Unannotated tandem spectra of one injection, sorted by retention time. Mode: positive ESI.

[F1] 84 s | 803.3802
Dominant, > 50 %: 803.379 | Major, 20–50 %: 472.222, 582.329 | Minor, 5–20 %: 473.251, 373.174, 230.119, 332.139, 241.129, 235.093, 486.223, 541.190, 244.130, 258.147, 357.105, 217.081, 203.103, 583.299, 444.238

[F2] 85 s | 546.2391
Dominant, > 50 %: 203.099, 332.140, 230.111, 215.137 | Major, 20–50 %: 331.161, 543.280, 185.086, 544.248, 286.169 | Minor, 5–20 %: 256.141, 284.140, 316.182, 231.106, 245.073, 343.166, 333.159, 344.141, 244.131

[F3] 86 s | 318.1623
Dominant, > 50 %: 187.067, 132.099 | Major, 20–50 %: 318.159, 217.135, 130.069, 156.075, 134.043, 183.145, 257.029, 114.093, 175.083, 170.065, 187.140, 159.059, 195.115, 203.141, 302.148 | Minor, 5–20 %: 110.072

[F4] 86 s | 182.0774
Dominant, > 50 %: 182.076 | Minor, 5–20 %: 165.095, 165.049, 133.071, 173.097, 177.983 | Trace, ≤ 5 %: 155.118

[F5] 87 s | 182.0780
Dominant, > 50 %: 182.079 | Major, 20–50 %: 165.104 | Minor, 5–20 %: 153.142, 163.118, 164.120, 135.087, 139.102, 124.006, 122.087, 165.037, 141.968, 177.968, 121.066, 137.107, 155.116, 146.038, 164.070 | Trace, ≤ 5 %: 159.973

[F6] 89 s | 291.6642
Dominant, > 50 %: 283.149, 240.132, 215.134, 118.086, 129.101 | Major, 20–50 %: 260.148, 247.104 | Minor, 5–20 %: 240.094, 245.147, 129.065, 84.045, 269.158, 216.143, 254.146, 212.096, 219.160, 247.156, 284.146

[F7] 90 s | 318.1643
Dominant, > 50 %: 187.070, 318.164, 159.077 | Major, 20–50 %: 132.103, 316.183, 110.071, 254.155 | Minor, 5–20 %: 300.159, 310.112, 253.117, 115.099, 184.111, 201.123, 184.143, 203.138, 284.190, 212.135, 273.162

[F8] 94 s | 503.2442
Dominant, > 50 %: 187.105, 243.108, 503.242 | Major, 20–50 %: 372.148, 261.144, 244.094, 500.265 | Minor, 5–20 %: 226.080, 501.280, 244.125, 486.215, 181.060, 245.097, 344.189, 469.191, 188.111, 242.139, 240.096

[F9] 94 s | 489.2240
Dominant, > 50 %: 203.101, 229.151, 489.227, 262.139, 486.260, 231.096, 245.078, 487.259 | Major, 20–50 %: 245.111, 147.074, 232.095, 260.164, 227.066, 182.044, 245.167, 374.119, 187.108, 244.092

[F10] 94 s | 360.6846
Dominant, > 50 %: 116.068, 110.070 | Major, 20–50 %: 360.687, 269.152, 358.214, 359.147, 129.102, 86.095, 240.132, 243.139, 197.122, 227.167, 308.143, 245.102, 226.130, 111.072, 199.099, 358.165

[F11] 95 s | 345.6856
Dominant, > 50 %: 86.096, 215.138, 262.138, 173.128 | Major, 20–50 %: 187.142, 344.172, 129.102, 266.158 | Minor, 5–20 %: 296.192, 201.126, 118.083, 147.092, 169.137, 249.061, 87.100, 185.054, 244.161, 226.116

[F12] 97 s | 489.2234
Dominant, > 50 %: 229.153 | Major, 20–50 %: 203.104, 244.167, 486.257, 217.130, 147.076, 244.126, 245.080, 260.158, 229.116, 230.155, 245.129, 342.203, 487.244 | Minor, 5–20 %: 201.122, 231.094, 183.109, 242.152

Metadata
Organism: Staphylococcus simulans
MS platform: maXis
Run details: medium: Tryptic Soy Broth; material: bacterial culture supernatant extract; setting: healthy human skin isolate; extract: methanol
Dataset: Staphylococcus healthy skin isolates
Accession: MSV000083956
